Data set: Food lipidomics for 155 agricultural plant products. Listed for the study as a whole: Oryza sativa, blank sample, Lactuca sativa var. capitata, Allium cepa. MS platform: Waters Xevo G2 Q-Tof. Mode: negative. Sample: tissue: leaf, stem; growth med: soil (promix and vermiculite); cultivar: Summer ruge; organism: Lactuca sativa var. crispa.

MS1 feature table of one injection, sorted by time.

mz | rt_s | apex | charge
902.578 | 178 | 1.6e2 | -
605.408 | 178 | 5.2e2 | 1
790.525 | 178 | 5.1e2 | -
513.308 | 178 | 2.7e2 | -
758.471 | 178 | 1.9e2 | -
107.025 | 178 | 1.9e2 | -
872.473 | 178 | 2.8e2 | -
759.489 | 178 | 1.8e2 | -
696.478 | 179 | 5.1e2 | -
823.484 | 179 | 4.7e2 | -
831.508 | 179 | 3.4e2 | -
124.051 | 179 | 3.3e2 | -
219.846 | 179 | 2.6e2 | -
605.401 | 179 | 6.5e2 | 1
255.821 | 179 | 2.1e2 | -
757.461 | 180 | 3.0e2 | -
342.270 | 180 | 2.3e2 | -
834.528 | 180 | 3.8e2 | -
160.841 | 180 | 2.9e2 | -
669.455 | 180 | 3.8e2 | -
800.515 | 180 | 2.3e2 | -
281.252 | 180 | 2.3e2 | -
695.468 | 181 | 5.3e2 | -
618.395 | 181 | 2.1e2 | -
814.514 | 181 | 2.0e2 | -
774.507 | 181 | 3.6e2 | -
857.537 | 181 | 3.0e2 | -
617.414 | 181 | 2.7e2 | -
107.025 | 181 | 2.8e2 | -
162.840 | 181 | 2.4e2 | -
788.517 | 181 | 2.3e2 | -
671.472 | 181 | 6.5e2 | 1
221.847 | 181 | 2.9e2 | -
833.515 | 182 | 7.0e2 | -
219.846 | 182 | 4.3e2 | -
144.880 | 182 | 3.8e2 | -
829.549 | 182 | 2.0e2 | -
136.053 | 182 | 1.8e2 | -
199.805 | 182 | 5.5e2 | -
142.879 | 182 | 2.3e2 | -
838.525 | 182 | 2.1e2 | -
694.471 | 182 | 2.4e2 | -
322.715 | 182 | 2.2e2 | -
160.844 | 183 | 2.1e2 | -
693.452 | 183 | 5.8e2 | -
696.468 | 183 | 3.5e2 | -
870.539 | 183 | 2.2e2 | -
187.862 | 183 | 1.8e2 | -
201.807 | 183 | 1.6e2 | -
946.604 | 183 | 4.9e2 | -
106.040 | 183 | 3.1e2 | -
669.450 | 183 | 3.4e2 | -
793.504 | 183 | 2.9e2 | -
884.573 | 183 | 2.1e2 | -
888.568 | 183 | 2.0e2 | -
824.493 | 184 | 4.8e2 | -
844.570 | 184 | 2.8e2 | -
832.528 | 184 | 5.3e2 | -
791.412 | 184 | 5.3e2 | -
946.595 | 184 | 4.6e2 | 1
695.465 | 184 | 5.8e2 | -
787.514 | 184 | 2.5e2 | -
820.552 | 184 | 1.8e2 | -
124.052 | 184 | 1.5e2 | -
866.600 | 185 | 2.4e2 | -
947.619 | 185 | 2.7e2 | -
761.495 | 185 | 1.7e2 | -
123.055 | 185 | 4.0e2 | -
930.617 | 185 | 2.1e2 | -
691.447 | 185 | 1.9e2 | -
828.523 | 185 | 1.7e2 | -
669.459 | 185 | 1.6e2 | -
182.832 | 186 | 2.0e2 | -
696.479 | 186 | 1.5e2 | -
549.400 | 186 | 3.3e2 | -
672.474 | 186 | 2.9e2 | -
957.513 | 186 | 2.6e2 | -
787.525 | 186 | 3.3e2 | -
837.518 | 186 | 2.4e2 | -
884.558 | 186 | 1.6e2 | -
824.539 | 186 | 4.7e2 | -
856.534 | 186 | 4.1e2 | -
870.550 | 186 | 1.9e2 | -
874.512 | 186 | 1.9e2 | -
812.465 | 187 | 4.3e2 | -
833.514 | 187 | 3.9e2 | -
789.520 | 187 | 3.8e2 | -
669.446 | 187 | 3.6e2 | -
957.526 | 187 | 2.6e2 | -
832.535 | 187 | 2.6e2 | -
695.467 | 187 | 6.1e2 | -
825.491 | 188 | 3.2e2 | -
672.482 | 188 | 3.0e2 | -
836.545 | 188 | 5.6e2 | -
790.511 | 188 | 1.6e2 | -
693.446 | 188 | 3.9e2 | -
825.501 | 188 | 3.7e2 | -
852.510 | 188 | 2.6e2 | -
671.469 | 189 | 6.5e2 | -
636.420 | 189 | 5.7e2 | -
611.394 | 189 | 5.2e2 | -
142.882 | 189 | 2.3e2 | -
822.530 | 190 | 6.9e2 | 1
160.846 | 191 | 1.9e2 | -
884.581 | 191 | 4.4e2 | -
905.467 | 191 | 4.0e2 | -
322.710 | 191 | 2.3e2 | -
962.347 | 192 | 4.0e2 | -
322.714 | 192 | 1.8e2 | -
799.474 | 193 | 4.4e2 | -
982.373 | 193 | 1.8e2 | -
938.427 | 193 | 1.8e2 | -
819.568 | 194 | 5.8e2 | -
713.438 | 194 | 4.5e2 | -
795.522 | 194 | 4.1e2 | -
860.585 | 194 | 2.9e2 | -
811.518 | 196 | 1.5e2 | -
671.463 | 198 | 6.6e2 | -
634.431 | 199 | 6.4e2 | -
834.453 | 199 | 5.2e2 | -
693.449 | 200 | 5.3e2 | -
912.604 | 200 | 3.2e2 | -
694.456 | 201 | 4.4e2 | -
635.433 | 201 | 3.0e2 | -
322.711 | 201 | 1.6e2 | -
979.566 | 202 | 4.2e2 | -
144.879 | 202 | 4.1e2 | -
1144.629 | 202 | 3.7e2 | -
912.566 | 202 | 2.9e2 | -
899.330 | 202 | 2.0e2 | -
162.841 | 202 | 1.9e2 | -
106.042 | 202 | 1.7e2 | -
669.452 | 202 | 3.0e2 | -
886.595 | 202 | 1.8e2 | -
369.300 | 203 | 6.0e2 | -
180.839 | 204 | 5.9e2 | -
672.472 | 204 | 4.1e2 | -
679.431 | 204 | 3.6e2 | -
638.433 | 205 | 5.5e2 | -
712.499 | 205 | 3.7e2 | -
671.473 | 205 | 3.2e2 | -
897.469 | 205 | 1.8e2 | -
148.051 | 206 | 1.8e2 | -
805.537 | 207 | 2.5e2 | -
697.481 | 207 | 2.1e2 | -
800.550 | 209 | 6.5e2 | -
765.488 | 211 | 4.1e2 | -
973.546 | 211 | 4.0e2 | -
1025.590 | 211 | 2.4e2 | -
972.549 | 211 | 2.3e2 | -
1586.008 | 213 | 4.0e2 | -
1512.996 | 216 | 2.7e2 | -
1461.976 | 217 | 2.2e2 | 1
888.360 | 217 | 1.8e2 | -
670.462 | 218 | 2.7e2 | -
795.509 | 218 | 2.1e2 | -
786.530 | 229 | 6.3e2 | -
1405.978 | 231 | 2.3e2 | -
693.455 | 233 | 3.8e2 | -
764.528 | 233 | 3.2e2 | -
1496.021 | 233 | 2.5e2 | -
1433.953 | 233 | 1.7e2 | -
660.474 | 235 | 4.2e2 | -
695.467 | 235 | 2.1e2 | -
1488.042 | 235 | 1.6e2 | -
1496.046 | 237 | 3.0e2 | -
1469.039 | 239 | 4.7e2 | -
707.449 | 239 | 3.5e2 | -
1425.000 | 241 | 6.8e2 | -
1374.977 | 241 | 1.7e2 | -
570.511 | 243 | 7.1e2 | -
699.500 | 245 | 7.1e2 | -
698.491 | 245 | 1.9e2 | -
821.533 | 246 | 6.0e2 | -
758.500 | 246 | 2.7e2 | -
918.637 | 248 | 3.7e2 | -
661.488 | 249 | 5.2e2 | -
1438.033 | 249 | 2.2e2 | -
339.329 | 251 | 3.4e2 | -
1587.140 | 251 | 2.2e2 | -
815.537 | 251 | 5.2e2 | -
1496.062 | 251 | 3.8e2 | -
1581.108 | 251 | 2.9e2 | -
552.502 | 253 | 6.2e2 | -
1270.018 | 253 | 4.7e2 | -
837.569 | 253 | 2.4e2 | -
1401.999 | 253 | 2.0e2 | -
858.384 | 254 | 3.6e2 | -
942.621 | 254 | 3.1e2 | -
806.520 | 254 | 2.1e2 | -
600.521 | 255 | 6.4e2 | -
1588.183 | 255 | 2.1e2 | -
1466.063 | 255 | 1.9e2 | -
886.623 | 256 | 4.4e2 | -
411.388 | 258 | 6.1e2 | -
137.009 | 258 | 2.5e2 | -
871.572 | 258 | 2.3e2 | -
322.714 | 258 | 1.6e2 | -
842.595 | 259 | 5.7e2 | -
793.530 | 259 | 5.4e2 | -
